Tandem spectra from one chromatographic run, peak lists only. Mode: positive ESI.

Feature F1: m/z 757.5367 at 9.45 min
757.537 1.000 / 447.306 0.007 / 389.261 0.006 / 505.346 0.006 / 679.477 0.005 / 175.137 0.005

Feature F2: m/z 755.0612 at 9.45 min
447.304 1.000 / 505.348 0.966 / 563.391 0.823 / 679.477 0.784 / 753.547 0.784 / 621.434 0.754 /
751.536 0.741 / 389.260 0.722 / 753.500 0.652 / 186.129 0.626 / 737.507 0.547 / 175.138 0.504 /
752.534 0.404 / 117.093 0.397 / 331.218 0.363 / 622.442 0.361 / 564.396 0.359 / 313.202 0.312

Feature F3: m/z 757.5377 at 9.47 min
757.537 1.000 / 447.304 0.008 / 563.391 0.008 / 505.345 0.008 / 117.093 0.007 / 389.262 0.007 /
679.478 0.006 / 175.137 0.006

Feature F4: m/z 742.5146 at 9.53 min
742.514 1.000 / 725.523 0.174 / 725.850 0.059 / 739.583 0.052 / 738.532 0.041 / 740.593 0.040 /
447.303 0.037 / 740.540 0.037 / 226.961 0.034 / 719.511 0.034 / 737.518 0.034 / 720.016 0.032 /
117.093 0.031 / 175.136 0.029 / 726.179 0.027 / 87.046 0.026 / 331.212 0.025 / 739.524 0.024

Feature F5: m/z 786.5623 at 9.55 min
786.562 1.000 / 783.616 0.022 / 784.603 0.018 / 757.544 0.014 / 563.388 0.011 / 226.958 0.010 /
783.543 0.009 / 737.518 0.009 / 466.870 0.009 / 621.441 0.009 / 398.883 0.008 / 605.572 0.008 /
679.476 0.007 / 184.079 0.007 / 558.821 0.007 / 606.586 0.006 / 784.494 0.006 / 365.152 0.006

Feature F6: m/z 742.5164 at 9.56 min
742.516 1.000 / 725.518 0.117 / 739.587 0.063 / 725.852 0.058 / 719.516 0.047 / 739.519 0.040 /
226.955 0.040 / 740.522 0.036 / 740.192 0.034 / 726.183 0.033 / 740.600 0.028 / 621.436 0.028 /
737.523 0.026 / 720.014 0.024 / 680.490 0.023 / 679.482 0.020 / 117.094 0.020 / 447.312 0.019

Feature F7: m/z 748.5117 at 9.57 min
725.854 1.000 / 725.516 0.848 / 726.185 0.669 / 726.520 0.394 / 745.198 0.161 / 726.863 0.129 /
744.866 0.101 / 745.549 0.098 / 745.871 0.063 / 746.205 0.054 / 727.196 0.044 / 731.506 0.028 /
725.988 0.027 / 226.955 0.024 / 745.028 0.022

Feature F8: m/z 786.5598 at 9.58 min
786.560 1.000 / 783.620 0.010 / 447.303 0.009 / 563.392 0.008 / 175.139 0.008 / 621.428 0.007 /
389.262 0.007 / 505.343 0.006 / 605.565 0.006 / 784.609 0.006 / 184.079 0.005

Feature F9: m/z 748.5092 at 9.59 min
725.849 1.000 / 725.514 0.881 / 726.183 0.679 / 726.519 0.342 / 744.865 0.184 / 726.852 0.137 /
745.531 0.132 / 745.186 0.119 / 727.191 0.068 / 725.749 0.047 / 745.863 0.046 / 744.529 0.041 /
746.210 0.038 / 727.529 0.031 / 725.406 0.030 / 746.548 0.028 / 746.507 0.027 / 745.031 0.026

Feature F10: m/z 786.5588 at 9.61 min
786.560 1.000 / 389.259 0.008 / 505.348 0.008 / 447.305 0.006 / 117.093 0.006 / 175.137 0.006

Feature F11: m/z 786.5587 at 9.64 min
786.560 1.000 / 447.301 0.008 / 563.391 0.008 / 505.350 0.007 / 621.435 0.007 / 679.476 0.006 /
175.138 0.006 / 389.264 0.005

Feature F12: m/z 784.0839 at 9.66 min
621.435 1.000 / 563.388 0.992 / 389.261 0.871 / 505.346 0.818 / 117.096 0.769 / 725.848 0.746 /
447.306 0.728 / 679.476 0.678 / 186.128 0.601 / 175.137 0.561 / 725.510 0.520 / 157.108 0.427 /
726.196 0.380 / 313.208 0.361 / 737.518 0.358 / 244.171 0.352 / 429.288 0.276 / 233.182 0.269

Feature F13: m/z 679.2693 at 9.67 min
365.145 1.000 / 337.114 0.513 / 366.146 0.236 / 338.115 0.131 / 677.498 0.059 / 226.957 0.029 /
200.958 0.028 / 339.119 0.022 / 158.968 0.021 / 367.152 0.020

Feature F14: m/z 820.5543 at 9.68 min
786.560 1.000 / 787.060 0.911 / 787.561 0.542 / 788.060 0.219 / 817.578 0.058 / 816.584 0.045 /
817.083 0.043 / 785.553 0.039 / 786.047 0.038 / 788.569 0.035 / 787.988 0.028 / 818.069 0.023 /
216.927 0.022 / 786.675 0.020

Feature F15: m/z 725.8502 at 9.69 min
725.850 1.000 / 409.278 0.018 / 467.323 0.014 / 525.367 0.012 / 438.299 0.012 / 679.478 0.011 /
496.342 0.011 / 563.386 0.010 / 389.260 0.009 / 380.253 0.009 / 447.304 0.009 / 117.092 0.008 /
467.824 0.008 / 409.777 0.007 / 496.841 0.007 / 186.128 0.007 / 505.344 0.007 / 554.385 0.006

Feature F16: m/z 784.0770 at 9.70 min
389.262 1.000 / 725.851 0.804 / 505.350 0.777 / 447.307 0.730 / 563.387 0.701 / 226.960 0.654 /
365.144 0.630 / 725.507 0.613 / 175.138 0.525 / 398.886 0.525 / 726.190 0.519 / 184.077 0.513 /
679.484 0.466 / 466.875 0.449 / 622.433 0.411 / 737.519 0.396 / 621.440 0.390 / 781.554 0.390

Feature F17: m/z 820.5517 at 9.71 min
787.062 1.000 / 786.558 0.952 / 787.564 0.676 / 817.085 0.207 / 816.578 0.187 / 788.065 0.185 /
817.588 0.106 / 786.055 0.062 / 787.489 0.050 / 785.551 0.049 / 226.957 0.032 / 818.060 0.031 /
786.716 0.031 / 216.931 0.030 / 788.563 0.030 / 816.948 0.030 / 820.557 0.029

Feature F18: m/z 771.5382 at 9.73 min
771.536 1.000 / 226.958 0.227 / 725.852 0.098 / 725.518 0.064 / 726.182 0.048 / 726.524 0.042 /
745.533 0.042 / 430.927 0.035 / 769.526 0.034 / 362.936 0.033 / 769.203 0.032 / 769.962 0.031 /
769.448 0.027 / 745.866 0.026 / 158.968 0.025 / 769.877 0.021 / 745.216 0.020 / 563.392 0.017

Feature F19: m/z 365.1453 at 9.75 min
365.147 1.000 / 90.979 0.597 / 158.967 0.442 / 226.957 0.148 / 243.105 0.116 / 300.890 0.070 /
184.894 0.067 / 161.023 0.047 / 363.223 0.044

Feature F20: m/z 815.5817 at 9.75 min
815.581 1.000 / 208.003 0.014 / 787.062 0.011 / 786.552 0.011 / 226.956 0.011 / 447.302 0.010 /
563.391 0.010 / 812.560 0.008 / 813.463 0.008 / 117.094 0.008 / 175.137 0.007 / 389.263 0.007 /
186.127 0.006 / 795.568 0.006 / 679.466 0.006 / 562.810 0.006 / 813.609 0.006 / 313.208 0.006

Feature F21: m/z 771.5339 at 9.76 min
771.535 1.000 / 226.956 0.255 / 725.510 0.112 / 725.851 0.100 / 769.204 0.064 / 726.180 0.064 /
745.191 0.063 / 158.970 0.057 / 769.538 0.045 / 768.862 0.045 / 362.937 0.037 / 337.112 0.035 /
769.943 0.034 / 769.878 0.031 / 769.453 0.029 / 749.550 0.028 / 745.538 0.027 / 748.535 0.027

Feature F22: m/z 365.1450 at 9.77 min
365.146 1.000 / 90.979 0.870 / 158.969 0.411 / 226.957 0.188 / 243.109 0.092 / 184.896 0.069 /
363.217 0.068 / 300.888 0.059

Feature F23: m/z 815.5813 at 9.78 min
815.580 1.000 / 337.111 0.012 / 737.521 0.008 / 208.004 0.008 / 505.349 0.007 / 621.434 0.006 /
563.388 0.006 / 679.477 0.006 / 447.305 0.006 / 786.564 0.006 / 389.259 0.006 / 226.958 0.005

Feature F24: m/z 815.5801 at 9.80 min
815.581 1.000 / 563.390 0.010 / 337.113 0.009 / 447.302 0.008 / 117.094 0.007 / 505.347 0.006 /
389.262 0.006 / 621.435 0.006

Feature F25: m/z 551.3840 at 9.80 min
551.385 1.000 / 338.115 0.050 / 337.115 0.039 / 90.971 0.022 / 216.927 0.019 / 322.865 0.018 /
549.878 0.018

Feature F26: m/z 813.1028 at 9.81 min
337.116 1.000 / 621.434 0.774 / 679.474 0.763 / 186.129 0.646 / 175.139 0.592 / 447.309 0.572 /
389.260 0.567 / 117.093 0.558 / 505.342 0.514 / 737.517 0.430 / 563.390 0.383 / 795.559 0.332 /
506.356 0.312 / 157.127 0.298 / 564.389 0.282 / 233.181 0.263 / 157.108 0.259 / 208.004 0.249

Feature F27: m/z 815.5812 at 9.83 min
815.581 1.000 / 337.113 0.009 / 505.347 0.009 / 621.432 0.008 / 563.388 0.007 / 679.475 0.007 /
447.304 0.006 / 389.259 0.006

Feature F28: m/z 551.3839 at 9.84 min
551.384 1.000 / 337.116 0.031 / 549.881 0.020 / 338.117 0.020 / 216.924 0.011

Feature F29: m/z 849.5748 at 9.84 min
815.580 1.000 / 816.085 0.842 / 816.585 0.530 / 817.084 0.210 / 814.574 0.032 / 817.591 0.031 /
815.075 0.023

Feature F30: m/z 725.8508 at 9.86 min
725.849 1.000 / 380.256 0.012 / 505.348 0.012 / 525.365 0.011 / 447.305 0.011 / 724.018 0.009 /
117.095 0.009 / 409.274 0.008 / 467.324 0.008 / 563.394 0.007 / 496.343 0.007 / 583.408 0.007 /
467.821 0.007 / 724.256 0.007 / 496.844 0.006 / 389.261 0.006 / 621.432 0.006 / 409.780 0.006

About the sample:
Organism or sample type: Homo sapiens
Instrument: impact
Run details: method: C18 RP-UHPLC, positive mode, Bruker Maxis Impact; material: Urine
Study: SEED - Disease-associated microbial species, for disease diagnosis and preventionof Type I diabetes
